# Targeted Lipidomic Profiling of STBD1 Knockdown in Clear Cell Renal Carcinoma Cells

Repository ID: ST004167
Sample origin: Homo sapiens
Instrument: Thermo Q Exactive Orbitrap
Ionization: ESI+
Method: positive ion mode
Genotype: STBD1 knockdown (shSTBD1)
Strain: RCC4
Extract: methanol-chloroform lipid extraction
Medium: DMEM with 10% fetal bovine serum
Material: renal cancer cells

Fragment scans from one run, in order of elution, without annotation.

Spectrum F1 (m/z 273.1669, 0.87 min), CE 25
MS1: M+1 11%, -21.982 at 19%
peak,m/z,RA
1,273.0888,1
2,273.1041,1
3,273.1673,100
4,273.2298,1
5,273.2620,2

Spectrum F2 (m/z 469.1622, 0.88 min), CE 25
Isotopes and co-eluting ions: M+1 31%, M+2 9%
peak,m/z,RA
1,219.2494,1
2,285.0464,1
3,376.4149,1
4,469.1625,100

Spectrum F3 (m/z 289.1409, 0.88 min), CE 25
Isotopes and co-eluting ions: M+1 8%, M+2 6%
peak,m/z,RA
1,87.9773,1
2,90.9766,1
3,269.2166,1
4,289.1395,100

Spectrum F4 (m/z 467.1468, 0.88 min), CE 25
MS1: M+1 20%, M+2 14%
peak,m/z,RA
1,139.0159,4
2,271.3364,5
3,407.9663,5
4,467.1467,100

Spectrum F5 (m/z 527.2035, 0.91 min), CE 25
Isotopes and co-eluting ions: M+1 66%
peak,m/z,RA
1,113.1076,3
2,457.2234,1
3,472.7821,1
4,475.7460,2
5,527.2047,100

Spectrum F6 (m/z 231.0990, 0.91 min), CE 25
peak,m/z,RA
1,126.9372,48
2,169.9361,47
3,231.0992,100

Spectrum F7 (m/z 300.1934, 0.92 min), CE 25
peak,m/z,RA
1,238.8700,100

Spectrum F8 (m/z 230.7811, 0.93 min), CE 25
peak,m/z,RA
1,115.8497,43
2,140.0535,35
3,174.1853,100

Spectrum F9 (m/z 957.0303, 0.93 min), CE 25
peak,m/z,RA
1,77.9985,18
2,78.9126,19
3,102.1283,100
4,110.0147,17
5,136.8647,21
6,240.0112,22
7,284.7027,24
8,415.4167,24
9,612.1403,20
10,790.5367,20
11,833.4628,20

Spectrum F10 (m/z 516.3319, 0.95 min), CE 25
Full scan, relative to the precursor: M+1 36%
peak,m/z,RA
1,85.1019,4
2,102.1283,100
3,119.0859,8
4,135.0806,2

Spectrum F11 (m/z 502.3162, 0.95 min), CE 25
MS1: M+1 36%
peak,m/z,RA
1,88.1127,100
2,97.4817,2
3,119.0858,3

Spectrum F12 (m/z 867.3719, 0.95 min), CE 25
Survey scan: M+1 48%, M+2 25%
peak,m/z,RA
1,97.4808,1
2,453.1677,100

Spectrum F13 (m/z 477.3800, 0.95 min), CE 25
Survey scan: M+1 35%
peak,m/z,RA
1,102.1283,100

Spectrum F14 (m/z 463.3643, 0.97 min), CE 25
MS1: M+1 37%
peak,m/z,RA
1,88.1128,100
2,119.0861,2

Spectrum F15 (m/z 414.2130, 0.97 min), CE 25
peak,m/z,RA
1,91.0546,1
2,119.0859,100
3,133.0648,2
4,414.2155,99

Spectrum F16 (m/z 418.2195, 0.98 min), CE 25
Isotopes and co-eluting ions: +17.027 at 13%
peak,m/z,RA
1,91.0549,3
2,92.0581,1
3,119.0859,100
4,120.0892,94
5,121.0925,25
6,122.0957,4
7,135.0806,1

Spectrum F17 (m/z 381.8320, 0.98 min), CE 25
peak,m/z,RA
1,80.8717,37
2,119.0860,100
3,277.7597,43
4,323.3174,41

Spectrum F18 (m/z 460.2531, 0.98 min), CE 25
peak,m/z,RA
1,91.0549,1
2,107.0859,2
3,111.0444,1
4,119.0858,100
5,129.0548,3
6,133.0648,1
7,135.0806,24
8,147.0654,3
9,281.1382,4
10,415.2116,6

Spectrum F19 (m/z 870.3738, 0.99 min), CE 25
peak,m/z,RA
1,177.1650,1
2,218.2646,1
3,442.6879,2
4,453.1681,23
5,454.1716,41
6,455.1689,100
7,456.1706,85
8,549.7736,2
9,697.7963,2
10,750.7473,2
11,868.0776,2

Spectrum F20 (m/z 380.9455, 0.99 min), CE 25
peak,m/z,RA
1,87.9876,36
2,111.9610,32
3,119.0858,100
4,151.1404,32
5,151.1529,31
6,278.8322,37

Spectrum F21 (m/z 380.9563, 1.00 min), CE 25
peak,m/z,RA
1,83.6219,38
2,88.0887,45
3,119.0860,100
4,120.1515,39

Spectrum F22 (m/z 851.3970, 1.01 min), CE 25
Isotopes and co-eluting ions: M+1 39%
peak,m/z,RA
1,109.3012,1
2,437.1938,100

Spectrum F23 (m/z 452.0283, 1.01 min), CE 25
peak,m/z,RA
1,119.0857,100
2,125.1589,41
3,253.9671,39
4,396.7188,57

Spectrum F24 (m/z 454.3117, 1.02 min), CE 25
peak,m/z,RA
1,119.0860,100
2,428.9685,26

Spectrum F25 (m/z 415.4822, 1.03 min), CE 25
peak,m/z,RA
1,91.0548,2
2,119.0859,100
3,133.0650,1
4,135.0805,1

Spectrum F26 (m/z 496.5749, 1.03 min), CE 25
peak,m/z,RA
1,89.0605,36
2,102.1283,80
3,339.3312,30
4,437.1942,57
5,438.1960,100

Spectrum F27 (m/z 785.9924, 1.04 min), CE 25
peak,m/z,RA
1,103.9155,84
2,151.9154,89
3,314.1217,88
4,598.0156,92
5,686.2031,100
6,706.7779,99

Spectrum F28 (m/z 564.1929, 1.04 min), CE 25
peak,m/z,RA
1,103.8866,55
2,119.0858,70
3,150.0138,100
4,235.7281,43
5,437.1949,69

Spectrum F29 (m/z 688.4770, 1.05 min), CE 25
peak,m/z,RA
1,162.0735,2
2,212.2373,5
3,273.9622,3
4,274.2741,100
5,274.3043,3
6,344.0348,2
7,547.0532,2

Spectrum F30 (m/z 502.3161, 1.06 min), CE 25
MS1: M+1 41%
peak,m/z,RA
1,88.1127,100
2,119.0859,4

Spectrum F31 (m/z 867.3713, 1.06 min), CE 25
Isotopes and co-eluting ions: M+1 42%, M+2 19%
peak,m/z,RA
1,453.1675,100

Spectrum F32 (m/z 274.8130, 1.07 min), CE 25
peak,m/z,RA
1,88.0763,74
2,102.0918,20
3,106.0867,89
4,256.2633,100

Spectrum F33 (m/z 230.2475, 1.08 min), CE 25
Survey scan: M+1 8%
peak,m/z,RA
1,212.2374,3
2,230.2479,100

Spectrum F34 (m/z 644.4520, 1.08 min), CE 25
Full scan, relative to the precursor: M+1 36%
peak,m/z,RA
1,230.2479,100

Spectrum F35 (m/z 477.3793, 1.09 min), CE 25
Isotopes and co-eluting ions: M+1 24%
peak,m/z,RA
1,102.1283,100
2,119.0858,2
3,120.0892,1

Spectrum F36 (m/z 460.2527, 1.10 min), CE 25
peak,m/z,RA
1,91.0548,1
2,107.0857,2
3,111.0449,1
4,119.0859,100
5,129.0547,3
6,133.0648,1
7,135.0806,23
8,147.0650,3
9,281.1380,4
10,415.2114,6

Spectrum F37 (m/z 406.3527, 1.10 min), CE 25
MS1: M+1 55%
peak,m/z,RA
1,119.0858,1
2,146.1179,1
3,256.2636,6
4,300.2900,20
5,344.3161,11
6,388.3426,1
7,406.3529,100

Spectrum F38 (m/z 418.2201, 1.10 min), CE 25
peak,m/z,RA
1,91.0546,2
2,109.1016,1
3,119.0858,100
4,120.0892,91
5,121.0925,26
6,122.0960,5
7,133.0652,1
8,256.2633,4
9,400.3795,3
10,418.2201,1

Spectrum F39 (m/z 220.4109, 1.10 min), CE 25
peak,m/z,RA
1,90.9772,100
2,112.0392,50

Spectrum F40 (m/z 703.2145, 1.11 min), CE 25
peak,m/z,RA
1,86.4505,100
2,94.2973,76
3,97.4849,88
4,100.3729,77
5,133.1356,83
6,282.0847,87
7,304.4466,87

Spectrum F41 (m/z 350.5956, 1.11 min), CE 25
peak,m/z,RA
1,91.3049,36
2,92.6967,37
3,97.4776,46
4,97.4832,100
5,100.1986,33
6,113.7605,38
7,135.4323,38
8,141.4409,35
9,333.2800,49

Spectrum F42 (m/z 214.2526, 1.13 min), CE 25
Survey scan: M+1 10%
peak,m/z,RA
1,214.0064,1
2,214.2102,1
3,214.2194,1
4,214.2529,100

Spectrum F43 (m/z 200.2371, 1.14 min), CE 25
peak,m/z,RA
1,85.1019,2
2,200.2374,100

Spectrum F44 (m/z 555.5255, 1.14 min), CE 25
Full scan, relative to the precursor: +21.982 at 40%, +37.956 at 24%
peak,m/z,RA
1,256.2630,10
2,282.2601,100
3,297.9622,3
4,316.0801,3
5,435.1285,4
6,555.5276,64

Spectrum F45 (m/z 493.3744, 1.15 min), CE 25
peak,m/z,RA
1,96.0717,1
2,102.1282,100
3,146.8297,1
4,231.0383,1

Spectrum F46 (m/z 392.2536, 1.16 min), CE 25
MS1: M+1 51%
peak,m/z,RA
1,195.1059,3
2,207.1124,12
3,214.8580,4
4,228.9367,4
5,308.1969,100
6,316.9670,4
7,355.7655,4
8,374.2438,51
9,392.2536,33

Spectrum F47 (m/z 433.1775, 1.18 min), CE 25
peak,m/z,RA
1,119.0858,100
2,120.0895,11
3,135.0806,7
4,136.0836,3
5,179.0292,2
6,200.8098,2
7,243.8788,2
8,389.2344,2

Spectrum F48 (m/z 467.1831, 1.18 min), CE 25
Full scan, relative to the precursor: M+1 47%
peak,m/z,RA
1,79.7935,16
2,97.4821,34
3,135.5643,18
4,152.2452,17
5,467.1822,100

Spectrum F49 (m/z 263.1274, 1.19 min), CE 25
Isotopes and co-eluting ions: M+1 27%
peak,m/z,RA
1,81.0703,40
2,83.0497,84
3,84.1022,40
4,89.0601,42
5,111.0442,100
6,133.0646,66
7,209.0710,42
8,245.2262,40
9,263.1264,82

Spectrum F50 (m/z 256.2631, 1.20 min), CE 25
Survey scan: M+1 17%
peak,m/z,RA
1,88.0763,1
2,256.2635,100

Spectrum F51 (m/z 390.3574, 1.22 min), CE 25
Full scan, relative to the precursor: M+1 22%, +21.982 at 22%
peak,m/z,RA
1,146.1172,1
2,284.2946,8
3,328.3210,16
4,372.3455,1
5,390.3577,100

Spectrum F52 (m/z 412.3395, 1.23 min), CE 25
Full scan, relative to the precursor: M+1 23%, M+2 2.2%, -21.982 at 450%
peak,m/z,RA
1,103.0799,1
2,103.0876,1
3,412.3398,100

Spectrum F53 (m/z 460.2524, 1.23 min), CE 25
peak,m/z,RA
1,83.0500,1
2,85.0288,1
3,107.0860,2
4,111.0445,1
5,119.0858,100
6,129.0548,2
7,133.0652,2
8,135.0806,24
9,147.0652,3
10,281.1392,4
11,415.2129,6

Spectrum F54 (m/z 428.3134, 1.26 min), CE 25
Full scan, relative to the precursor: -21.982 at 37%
peak,m/z,RA
1,80.0611,11
2,80.5289,11
3,97.4789,12
4,97.4843,21
5,152.0816,12
6,157.4122,12
7,225.5650,10
8,428.3132,100

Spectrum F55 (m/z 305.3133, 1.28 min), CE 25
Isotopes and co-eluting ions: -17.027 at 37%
peak,m/z,RA
1,305.1598,1
2,305.2572,2
3,305.3145,100
4,305.3653,1

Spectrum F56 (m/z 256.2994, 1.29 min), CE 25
peak,m/z,RA
1,88.0762,7
2,212.2362,3
3,256.2996,100

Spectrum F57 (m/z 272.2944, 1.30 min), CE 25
peak,m/z,RA
1,76.0761,1
2,88.0767,1
3,100.0764,2
4,152.8222,1
5,214.0063,3
6,254.2477,51
7,272.2949,100

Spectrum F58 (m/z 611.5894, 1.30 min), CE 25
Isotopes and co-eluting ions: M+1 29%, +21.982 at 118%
peak,m/z,RA
1,133.1492,2
2,146.8109,2
3,284.2945,11
4,309.2949,6
5,310.2916,100
6,431.8400,2
7,611.5909,56

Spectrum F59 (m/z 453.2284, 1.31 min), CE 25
peak,m/z,RA
1,102.1282,100
2,340.2588,6

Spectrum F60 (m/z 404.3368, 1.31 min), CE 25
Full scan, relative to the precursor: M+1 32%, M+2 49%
peak,m/z,RA
1,136.0409,15
2,139.9688,16
3,165.8342,16
4,186.1855,100
5,221.2766,17
6,244.1904,32
7,246.2065,26
8,262.2019,39
9,333.1439,18

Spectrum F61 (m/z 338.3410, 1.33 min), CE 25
peak,m/z,RA
1,81.0706,21
2,83.0861,19
3,88.1127,31
4,95.0863,23
5,97.1016,34
6,100.0761,12
7,107.0857,12
8,111.1172,17
9,135.1165,22
10,149.1328,13
11,161.1091,14
12,301.7793,14
13,303.3043,30
14,321.3161,24
15,338.3407,100

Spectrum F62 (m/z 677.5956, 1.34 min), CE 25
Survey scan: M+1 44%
peak,m/z,RA
1,203.2296,6
2,275.0569,5
3,280.9015,6
4,292.7703,6
5,475.1477,6
6,677.5984,100

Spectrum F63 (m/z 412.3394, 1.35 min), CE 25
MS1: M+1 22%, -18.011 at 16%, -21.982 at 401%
peak,m/z,RA
1,78.7474,1
2,95.4020,1
3,96.1589,1
4,97.4819,2
5,103.0026,1
6,110.5868,1
7,144.8093,1
8,412.3401,100

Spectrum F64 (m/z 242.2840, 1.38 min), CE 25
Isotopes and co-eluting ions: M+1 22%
peak,m/z,RA
1,242.1210,1
2,242.2443,1
3,242.2536,1
4,242.2843,100

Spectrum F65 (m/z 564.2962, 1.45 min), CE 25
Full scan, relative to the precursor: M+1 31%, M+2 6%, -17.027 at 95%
peak,m/z,RA
1,100.8978,8
2,119.0859,100
3,133.0649,10
4,351.2273,9

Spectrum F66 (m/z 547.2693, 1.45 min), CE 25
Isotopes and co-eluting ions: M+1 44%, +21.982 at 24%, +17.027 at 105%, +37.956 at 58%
peak,m/z,RA
1,84.9789,2
2,85.9247,2
3,91.0548,2
4,115.8701,2
5,119.0859,100
6,130.0710,2
7,133.0648,4
8,547.2621,4

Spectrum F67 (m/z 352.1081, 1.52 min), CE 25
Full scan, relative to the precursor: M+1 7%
peak,m/z,RA
1,102.1282,100
2,304.8003,4

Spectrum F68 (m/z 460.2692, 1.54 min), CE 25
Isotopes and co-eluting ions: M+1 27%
peak,m/z,RA
1,119.0859,100
2,135.0805,24
3,146.8531,2
4,147.0652,3
5,281.1380,4
6,392.3458,2
7,415.2105,6

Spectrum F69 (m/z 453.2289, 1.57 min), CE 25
peak,m/z,RA
1,97.4831,10
2,102.1282,100
3,109.2652,4
4,117.8567,4
5,282.6782,3
6,353.4724,4

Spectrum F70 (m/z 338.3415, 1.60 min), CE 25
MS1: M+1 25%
peak,m/z,RA
1,81.0702,9
2,83.0863,11
3,88.1128,100
4,97.1019,21
5,104.0896,8
6,111.1171,14
7,121.1015,10
8,131.0726,9
9,149.1326,10
10,276.2327,9
11,303.3043,12
12,321.3159,15
13,338.3410,69

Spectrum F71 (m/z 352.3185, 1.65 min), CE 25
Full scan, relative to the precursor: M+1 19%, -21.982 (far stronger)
peak,m/z,RA
1,102.1284,16
2,352.3188,100

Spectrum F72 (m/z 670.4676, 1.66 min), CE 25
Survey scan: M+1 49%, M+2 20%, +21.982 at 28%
peak,m/z,RA
1,90.9627,6
2,96.0228,6
3,256.2636,34
4,278.9838,6
5,402.3217,17
6,536.3956,100
7,559.8730,6
8,670.4690,54

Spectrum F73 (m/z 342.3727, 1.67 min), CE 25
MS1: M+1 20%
peak,m/z,RA
1,164.9306,1
2,230.2458,1
3,342.3731,100

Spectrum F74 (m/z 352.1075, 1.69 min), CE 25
peak,m/z,RA
1,102.1283,100
2,240.1740,5
